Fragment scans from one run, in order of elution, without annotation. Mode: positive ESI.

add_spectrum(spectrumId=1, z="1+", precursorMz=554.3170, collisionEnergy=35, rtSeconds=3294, mz_values=[156.987, 271.244, 288.987, 292.063, 333.217, 335.228, 368.878, 381.288, 391.687, 403.921, 482.934, 487.555, 500.537, 501.317, 505.180, 509.199, 510.215, 518.847, 527.275, 534.246, 536.421, 537.082], intensity_values=[4.5, 16.8, 39.8, 5.7, 4.7, 4.7, 6.6, 6.1, 5.0, 7.2, 4.2, 4.6, 6.2, 19.8, 6.7, 5.1, 5.9, 100.0, 13.0, 13.7, 35.0, 62.2])

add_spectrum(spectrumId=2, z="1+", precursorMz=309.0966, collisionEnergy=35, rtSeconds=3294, mz_values=[96.893, 136.969, 138.098, 146.957, 147.973, 165.008, 166.027, 274.083, 292.220, 293.126], intensity_values=[4.5, 4.1, 4.6, 80.6, 100.0, 12.9, 17.9, 4.0, 43.2, 6.0])

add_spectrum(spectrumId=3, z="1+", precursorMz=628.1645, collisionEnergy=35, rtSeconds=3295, mz_values=[177.165, 178.164, 204.906, 287.124, 288.103, 289.056, 290.037, 323.182, 330.203, 331.168, 332.167, 340.127, 341.068, 342.116, 432.118, 480.196, 508.353, 552.100, 584.466, 609.619, 610.242, 611.221], intensity_values=[43.1, 52.7, 29.3, 91.4, 72.2, 28.1, 47.7, 38.6, 32.8, 72.8, 51.7, 60.6, 36.9, 59.7, 33.9, 21.9, 25.9, 25.3, 32.2, 27.1, 100.0, 24.9])

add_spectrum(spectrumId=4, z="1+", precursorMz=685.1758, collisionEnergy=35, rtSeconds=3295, mz_values=[207.079, 208.192, 271.103, 272.159, 303.265, 317.046, 318.167, 351.373, 360.206, 369.211, 370.190, 433.028, 434.074, 480.143, 495.250, 523.206, 641.365, 650.525, 653.433, 660.655, 667.466, 668.346], intensity_values=[76.8, 34.1, 100.0, 91.3, 7.4, 90.4, 91.5, 5.9, 10.3, 46.0, 52.8, 17.4, 15.3, 8.7, 6.0, 10.2, 6.0, 11.4, 8.7, 6.8, 22.8, 10.9])

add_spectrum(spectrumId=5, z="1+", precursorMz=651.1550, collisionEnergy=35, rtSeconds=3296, mz_values=[271.062, 432.978, 519.122, 565.120], intensity_values=[100.0, 5.5, 62.3, 5.3])

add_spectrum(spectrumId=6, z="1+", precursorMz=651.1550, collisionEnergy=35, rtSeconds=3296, mz_values=[271.081, 272.159, 434.042, 519.208, 520.213, 566.178, 634.200], intensity_values=[100.0, 86.4, 4.4, 38.3, 87.1, 8.9, 7.2])

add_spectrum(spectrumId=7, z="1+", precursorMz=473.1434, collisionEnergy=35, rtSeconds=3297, mz_values=[222.906, 255.160, 271.262, 283.099, 296.927, 309.034, 326.244, 329.285, 340.097, 341.167, 355.269, 359.229, 367.057, 407.721, 413.338, 427.287, 428.292, 429.193, 437.338, 440.399, 441.712, 454.988], intensity_values=[9.1, 36.2, 9.1, 17.7, 13.2, 14.5, 10.1, 9.9, 12.7, 22.0, 15.1, 9.4, 10.2, 18.4, 18.0, 21.5, 13.2, 9.4, 14.7, 9.9, 18.7, 100.0])

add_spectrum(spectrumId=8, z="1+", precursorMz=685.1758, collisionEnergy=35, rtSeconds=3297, mz_values=[207.068, 208.139, 271.140, 272.113, 317.105, 318.201, 359.081, 360.125, 369.203, 370.069, 425.149, 425.988, 432.942, 434.118, 523.275, 641.706, 650.032, 654.318, 663.546, 666.696, 667.426, 668.299], intensity_values=[62.6, 46.3, 100.0, 60.2, 82.9, 76.1, 18.9, 15.2, 50.7, 34.9, 5.3, 5.7, 7.5, 12.1, 6.8, 8.3, 9.6, 5.2, 5.9, 6.1, 28.7, 29.1])

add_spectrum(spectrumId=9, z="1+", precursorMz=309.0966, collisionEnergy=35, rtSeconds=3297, mz_values=[96.974, 103.039, 146.953, 148.032, 165.067, 166.117, 291.267, 292.133, 293.188], intensity_values=[4.1, 4.1, 81.4, 100.0, 7.4, 11.4, 5.4, 55.2, 12.0])

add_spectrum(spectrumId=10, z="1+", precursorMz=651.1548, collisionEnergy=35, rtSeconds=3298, mz_values=[271.049, 433.028, 519.081, 565.113], intensity_values=[100.0, 4.8, 62.0, 5.0])

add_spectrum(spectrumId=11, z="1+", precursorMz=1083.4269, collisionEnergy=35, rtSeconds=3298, mz_values=[313.053, 433.089, 519.084, 655.347, 673.194, 769.038, 817.114, 834.860, 835.627, 921.182, 1011.487, 1039.008, 1055.491, 1065.035], intensity_values=[9.2, 27.1, 26.8, 6.9, 18.6, 5.6, 4.1, 9.9, 6.5, 100.0, 8.5, 14.4, 15.1, 16.2])

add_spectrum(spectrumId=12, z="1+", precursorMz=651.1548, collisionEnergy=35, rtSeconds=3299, mz_values=[271.065, 272.137, 434.005, 476.116, 519.065, 520.057, 566.144, 633.138, 634.148], intensity_values=[100.0, 88.8, 6.5, 5.6, 31.7, 99.1, 8.2, 4.1, 5.4])

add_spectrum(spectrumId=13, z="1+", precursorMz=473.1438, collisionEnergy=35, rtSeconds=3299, mz_values=[211.199, 243.090, 245.016, 255.037, 268.999, 270.166, 341.248, 349.311, 351.310, 356.208, 367.735, 383.019, 384.987, 387.122, 393.287, 411.437, 423.661, 429.241, 437.292, 455.208, 456.227, 463.680], intensity_values=[8.3, 8.5, 7.9, 20.3, 12.1, 9.4, 10.4, 12.4, 7.1, 9.8, 14.1, 11.6, 11.2, 12.5, 7.8, 11.1, 8.6, 16.6, 9.4, 100.0, 9.7, 9.2])

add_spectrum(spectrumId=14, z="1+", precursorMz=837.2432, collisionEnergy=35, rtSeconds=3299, mz_values=[286.051, 301.092, 463.173, 549.076, 589.297, 819.168], intensity_values=[12.5, 100.0, 9.0, 89.2, 8.7, 5.8])

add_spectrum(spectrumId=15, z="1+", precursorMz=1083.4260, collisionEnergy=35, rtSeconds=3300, mz_values=[367.262, 433.160, 519.086, 654.958, 673.497, 681.189, 903.301, 921.156, 921.917, 1038.438, 1039.344], intensity_values=[5.8, 22.8, 52.4, 8.3, 7.9, 5.8, 15.7, 100.0, 4.2, 8.1, 9.1])

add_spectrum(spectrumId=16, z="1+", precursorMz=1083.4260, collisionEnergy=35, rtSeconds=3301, mz_values=[379.203, 432.859, 520.163, 554.409, 632.747, 646.196, 663.933, 672.143, 674.242, 681.851, 704.225, 740.324, 880.641, 881.429, 890.576, 904.307, 919.187, 921.427, 922.221, 1022.102, 1040.579, 1066.268], intensity_values=[9.1, 10.0, 27.9, 7.7, 10.4, 7.9, 11.3, 7.1, 39.3, 6.1, 7.4, 10.3, 7.9, 7.3, 7.1, 6.4, 10.2, 46.7, 100.0, 7.9, 19.1, 29.0])

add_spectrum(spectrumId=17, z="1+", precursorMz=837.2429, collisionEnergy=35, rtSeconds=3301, mz_values=[258.010, 286.133, 301.050, 463.107, 505.076, 549.056, 589.141, 819.123], intensity_values=[4.5, 9.4, 98.7, 8.4, 4.8, 100.0, 6.9, 5.1])

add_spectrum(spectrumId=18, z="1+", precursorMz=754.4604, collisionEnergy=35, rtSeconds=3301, mz_values=[233.058, 235.042, 277.021, 279.016, 294.979, 309.262, 321.040, 323.033, 336.852, 365.135, 367.265, 381.038, 384.900, 409.105, 423.055, 424.970, 450.337, 453.051, 592.415, 682.299, 701.102, 736.158], intensity_values=[7.4, 9.0, 25.1, 23.4, 12.7, 8.3, 72.9, 14.8, 16.8, 100.0, 14.0, 32.0, 7.4, 82.8, 8.9, 29.2, 8.2, 11.3, 16.1, 9.8, 33.9, 17.3])

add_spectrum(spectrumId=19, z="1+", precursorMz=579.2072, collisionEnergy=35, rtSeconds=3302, mz_values=[200.873, 231.001, 300.885, 308.982, 331.210, 379.011, 392.109, 395.045, 409.696, 423.128, 429.364, 460.430, 493.299, 517.201, 519.138, 525.030, 535.229, 543.241, 547.311, 560.490, 561.306, 562.239], intensity_values=[4.7, 8.8, 5.6, 8.3, 100.0, 6.0, 7.6, 23.3, 5.4, 23.4, 6.7, 4.6, 19.3, 5.6, 6.9, 6.2, 13.2, 5.6, 5.5, 21.9, 93.4, 6.0])

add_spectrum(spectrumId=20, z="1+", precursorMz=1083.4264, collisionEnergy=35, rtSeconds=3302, mz_values=[337.285, 379.130, 435.132, 519.148, 520.129, 656.663, 673.514, 674.178, 680.572, 713.021, 716.028, 760.275, 768.615, 822.648, 835.252, 836.070, 904.088, 921.091, 922.323, 1040.447, 1048.548, 1066.064], intensity_values=[11.3, 22.2, 12.2, 62.4, 86.8, 9.0, 7.5, 10.4, 9.4, 19.8, 13.3, 9.6, 11.3, 13.9, 10.0, 22.3, 16.8, 29.5, 100.0, 24.5, 8.3, 39.2])

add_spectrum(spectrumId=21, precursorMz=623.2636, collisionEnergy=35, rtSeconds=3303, mz_values=[197.152, 199.153, 227.189, 229.075, 244.130, 245.121, 257.125, 260.152, 275.165, 283.145, 285.220, 289.230, 301.229, 305.189, 317.218, 319.176, 439.253, 451.381, 457.210, 561.220, 587.298, 605.219], intensity_values=[6.7, 7.2, 5.7, 21.8, 13.5, 7.4, 20.1, 19.1, 62.0, 5.2, 5.0, 8.4, 26.9, 6.4, 33.6, 36.5, 6.3, 5.2, 8.5, 5.4, 38.3, 100.0])

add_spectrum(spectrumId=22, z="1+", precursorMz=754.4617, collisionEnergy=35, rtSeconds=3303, mz_values=[235.120, 277.081, 295.324, 321.057, 336.943, 338.920, 365.110, 366.972, 380.915, 409.030, 425.167, 453.250, 466.787, 468.910, 483.115, 497.214, 592.271, 593.339, 682.369, 700.990, 735.907, 736.780], intensity_values=[19.0, 11.8, 15.0, 40.5, 13.3, 5.7, 100.0, 13.3, 19.6, 93.9, 13.1, 19.0, 6.4, 5.9, 5.7, 5.8, 11.3, 6.7, 8.7, 13.7, 5.9, 7.9])

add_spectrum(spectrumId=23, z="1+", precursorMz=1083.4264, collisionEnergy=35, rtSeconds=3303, mz_values=[391.238, 397.326, 519.148, 520.353, 521.373, 549.191, 585.377, 666.201, 673.391, 675.690, 683.160, 783.257, 903.336, 905.225, 923.009, 923.694, 951.462, 1007.076, 1041.495, 1053.349, 1057.483, 1067.453], intensity_values=[10.3, 17.6, 10.0, 58.6, 26.6, 13.3, 11.5, 35.6, 13.0, 24.0, 32.5, 14.3, 9.2, 24.8, 100.0, 29.3, 12.5, 13.6, 35.7, 16.6, 10.8, 25.8])

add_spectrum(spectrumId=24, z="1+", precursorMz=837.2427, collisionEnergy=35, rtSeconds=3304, mz_values=[258.044, 259.088, 286.182, 287.185, 301.111, 302.092, 343.163, 463.411, 506.053, 549.122, 550.191, 572.392, 590.107, 752.192, 820.114], intensity_values=[5.8, 4.5, 6.8, 10.5, 94.9, 65.4, 4.5, 9.6, 4.8, 59.0, 100.0, 4.5, 6.4, 4.6, 6.0])

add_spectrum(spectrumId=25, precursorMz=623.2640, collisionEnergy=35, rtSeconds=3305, mz_values=[197.088, 199.110, 213.133, 227.154, 229.160, 230.146, 244.244, 245.197, 257.129, 260.200, 275.099, 283.217, 285.092, 289.200, 301.192, 305.177, 317.315, 319.155, 457.177, 561.305, 587.329, 605.198], intensity_values=[4.4, 6.7, 5.5, 8.2, 16.4, 4.4, 12.1, 6.7, 15.4, 17.5, 60.1, 5.7, 6.0, 7.6, 20.7, 5.9, 27.0, 35.1, 9.5, 4.4, 33.6, 100.0])

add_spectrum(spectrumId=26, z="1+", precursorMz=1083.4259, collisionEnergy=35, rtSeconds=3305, mz_values=[313.203, 319.077, 433.089, 458.369, 521.085, 526.808, 675.036, 682.485, 779.189, 826.176, 835.619, 883.718, 903.129, 910.857, 921.035, 922.507, 923.369, 951.406, 1031.322, 1040.647, 1041.295, 1067.609], intensity_values=[14.5, 13.4, 18.1, 49.7, 17.9, 22.8, 13.5, 14.0, 27.0, 16.8, 13.8, 14.5, 16.6, 17.3, 32.7, 35.4, 100.0, 16.9, 19.0, 39.2, 35.6, 25.5])

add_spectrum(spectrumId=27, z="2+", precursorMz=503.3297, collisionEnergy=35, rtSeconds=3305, mz_values=[146.976, 176.923, 265.014, 352.984, 373.314, 381.118, 402.209, 424.906, 429.087, 446.288, 455.195, 469.252, 476.220, 485.131, 490.392, 520.334, 534.402, 543.177, 564.387, 578.314, 608.223, 622.308], intensity_values=[13.9, 12.4, 14.2, 12.9, 28.4, 13.9, 28.5, 14.8, 15.9, 83.3, 21.2, 14.9, 14.2, 55.6, 100.0, 49.5, 88.6, 20.6, 92.6, 37.4, 39.0, 18.1])

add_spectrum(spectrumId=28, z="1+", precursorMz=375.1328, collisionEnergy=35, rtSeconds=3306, mz_values=[167.031, 221.046, 343.216, 347.160, 357.157], intensity_values=[11.7, 12.2, 100.0, 9.0, 54.3])

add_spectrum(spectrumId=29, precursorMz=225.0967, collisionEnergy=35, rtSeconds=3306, mz_values=[104.990, 146.972, 161.123, 165.116, 165.993, 167.044, 179.114, 183.034, 183.979, 189.096, 193.105, 197.069, 207.076, 208.074, 209.066], intensity_values=[4.5, 7.4, 6.6, 11.3, 6.4, 5.2, 26.4, 7.2, 12.9, 12.3, 4.3, 22.7, 100.0, 6.0, 19.0])

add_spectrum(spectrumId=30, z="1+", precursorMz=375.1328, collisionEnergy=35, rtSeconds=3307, mz_values=[167.042, 221.090, 343.120, 347.110, 357.048], intensity_values=[5.8, 15.1, 100.0, 6.3, 57.0])

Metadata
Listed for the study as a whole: Petroselinum crispum, blank sample
MS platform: LTQ-FT (Thermo Fisher Scientific)
Sample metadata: cultivar: Paramount; treatment: greenhouse grown, 15N labeled; tissue: shoot; organism: Petroselinum crispum
Title: LC-MS analysis of parsley
Repository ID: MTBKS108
